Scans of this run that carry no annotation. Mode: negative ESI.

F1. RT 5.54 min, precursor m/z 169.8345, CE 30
169.8347	32
134.8660	100
132.8686	25
125.0249	32
119.0351	6
50.9764	5

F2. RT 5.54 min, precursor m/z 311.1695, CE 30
266.4154	100
100.5494	84

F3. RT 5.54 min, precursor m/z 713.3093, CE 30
442.1570	5
312.1725	6
311.1699	100
279.2349	20
255.2342	14
250.9120	5

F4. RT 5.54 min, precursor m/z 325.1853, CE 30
325.3499	1
325.1853	100

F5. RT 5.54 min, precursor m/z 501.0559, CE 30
472.0197	93
465.0380	36
439.0212	100
426.9834	41
299.2996	31
231.0168	82
148.0586	30
116.9294	61

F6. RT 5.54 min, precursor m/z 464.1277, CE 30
419.0525	3
61.9886	100

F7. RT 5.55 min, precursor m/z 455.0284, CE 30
409.2456	81
391.2358	100
100.9338	16
70.0190	18

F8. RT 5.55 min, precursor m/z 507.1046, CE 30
462.1006	13
461.0991	100
321.9345	8
313.3441	8
210.1611	8

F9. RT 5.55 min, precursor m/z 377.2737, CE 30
373.9163	17
309.1744	26
116.9288	100
54.9107	19

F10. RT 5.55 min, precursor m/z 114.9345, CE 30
114.9347	100
97.9322	4
87.0273	4
75.9804	3
71.0142	7
56.9643	4

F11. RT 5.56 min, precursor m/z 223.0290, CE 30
223.0291	100
195.1401	12
166.0642	19
84.0916	5
55.9788	4

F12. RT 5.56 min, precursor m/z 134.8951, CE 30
134.9397	1
134.9223	1
134.9170	1
134.8952	100
134.8676	6
134.0477	2

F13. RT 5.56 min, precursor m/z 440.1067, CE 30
269.0346	100
202.4095	65
169.0322	51
160.4391	60
127.2759	64
55.3116	55

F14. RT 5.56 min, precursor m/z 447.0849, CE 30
383.1244	4
275.8865	3
270.0354	4
269.0712	5
269.0346	100
84.0565	3

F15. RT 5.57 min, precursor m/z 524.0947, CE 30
469.2173	4
392.2374	10
391.9718	2
391.2353	34
390.9666	3
155.8700	2
152.9964	3
116.9296	3
61.9886	100

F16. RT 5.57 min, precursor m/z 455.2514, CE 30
409.2466	100
391.2346	99
163.9465	13
78.8940	17

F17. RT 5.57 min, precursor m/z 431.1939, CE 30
431.1943	100
413.1829	15
247.3119	5
187.9252	6
178.9119	25
170.1635	6
162.9170	17
80.0905	5
80.0362	6
64.9308	5

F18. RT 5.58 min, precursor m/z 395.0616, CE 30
359.0822	27
349.0119	57
311.1697	71
310.1795	19
309.1759	75
285.3075	16
269.0355	69
226.9881	100
116.9292	44
95.8622	17

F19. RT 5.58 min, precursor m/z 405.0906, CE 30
269.0353	100
226.9886	94
185.3569	27
156.6662	20
85.2036	28
70.0141	20
65.2655	20

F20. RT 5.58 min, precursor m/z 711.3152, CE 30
309.1761	100
289.6829	10
239.5925	10
119.5103	9
86.4663	9

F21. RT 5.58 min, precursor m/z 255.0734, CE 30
244.0851	77
136.8828	81
130.0218	100
125.8825	81
74.9532	75

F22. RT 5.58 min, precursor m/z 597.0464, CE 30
185.3779	11
116.9290	100
81.2210	10

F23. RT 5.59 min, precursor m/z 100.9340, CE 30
100.9340	100
73.0298	2
59.0141	1

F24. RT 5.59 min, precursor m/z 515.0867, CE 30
461.1004	19
348.0124	10
347.0121	100
346.9577	3

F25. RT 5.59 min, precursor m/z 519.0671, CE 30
364.6731	25
350.0111	28
349.0110	100
348.0117	43
347.0128	30
314.8624	27
188.8025	23
146.8634	30
116.9290	59

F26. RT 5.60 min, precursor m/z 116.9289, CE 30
116.9290	100
99.9261	2
73.0299	1

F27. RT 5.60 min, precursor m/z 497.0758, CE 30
461.0986	100
258.5702	18
223.6373	19
131.1880	18
62.3396	18

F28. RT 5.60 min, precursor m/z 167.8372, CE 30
167.8375	23
132.8684	100
115.4200	6
113.5018	6
70.1820	6
48.7128	6
47.2923	7
42.5677	6
41.2632	6

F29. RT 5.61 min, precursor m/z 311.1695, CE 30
311.1702	100
293.2133	5
267.2340	1
195.1393	1
146.1850	1

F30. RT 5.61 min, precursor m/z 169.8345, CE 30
169.8353	39
134.8658	100
132.8689	33
125.0251	44
121.9795	7

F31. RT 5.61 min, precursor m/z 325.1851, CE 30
325.1852	100
183.6533	3
67.6628	3
56.6822	2

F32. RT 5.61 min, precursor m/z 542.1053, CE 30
399.1746	8
125.5706	7
122.5043	8
119.7036	8
99.8369	8
91.2410	8
75.2287	8
66.5714	8
61.9886	100

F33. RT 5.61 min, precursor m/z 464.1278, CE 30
419.0518	4
61.9886	100

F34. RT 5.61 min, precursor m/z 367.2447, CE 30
211.4644	91
136.1902	76
95.9927	97
90.3861	91
74.9506	100
66.4476	86

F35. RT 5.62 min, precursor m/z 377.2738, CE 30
326.1649	31
285.2019	30
274.0746	27
116.9291	100

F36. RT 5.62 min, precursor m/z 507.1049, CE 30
490.3195	10
462.1019	17
461.0989	100
100.0677	8
85.8724	9

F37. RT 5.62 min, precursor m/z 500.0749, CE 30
472.0181	100
455.0152	59
439.0212	94
231.0164	79
148.1747	33
116.9285	51

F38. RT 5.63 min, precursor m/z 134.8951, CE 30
134.9398	1
134.9223	1
134.9167	1
134.8952	100
134.8674	7
134.0477	1

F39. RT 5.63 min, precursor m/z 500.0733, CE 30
472.0183	100
439.0231	95
231.0158	56
137.8401	27
116.9291	81
97.9798	32
90.1084	27
86.1079	31

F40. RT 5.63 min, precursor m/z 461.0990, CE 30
461.0995	100
347.0129	12
329.0014	22
259.0539	8
67.9262	6

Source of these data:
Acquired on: Thermo Orbitrap Exploris 120
Preparation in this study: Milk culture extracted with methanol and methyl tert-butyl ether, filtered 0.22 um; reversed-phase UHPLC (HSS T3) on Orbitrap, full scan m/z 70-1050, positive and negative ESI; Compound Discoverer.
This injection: method: negative ion mode; treatment: thermophilic isolate inoculated, 55 C for 48 hours; group: thermophile; material: sterilized milk culture; strain: isolate BR2
Study: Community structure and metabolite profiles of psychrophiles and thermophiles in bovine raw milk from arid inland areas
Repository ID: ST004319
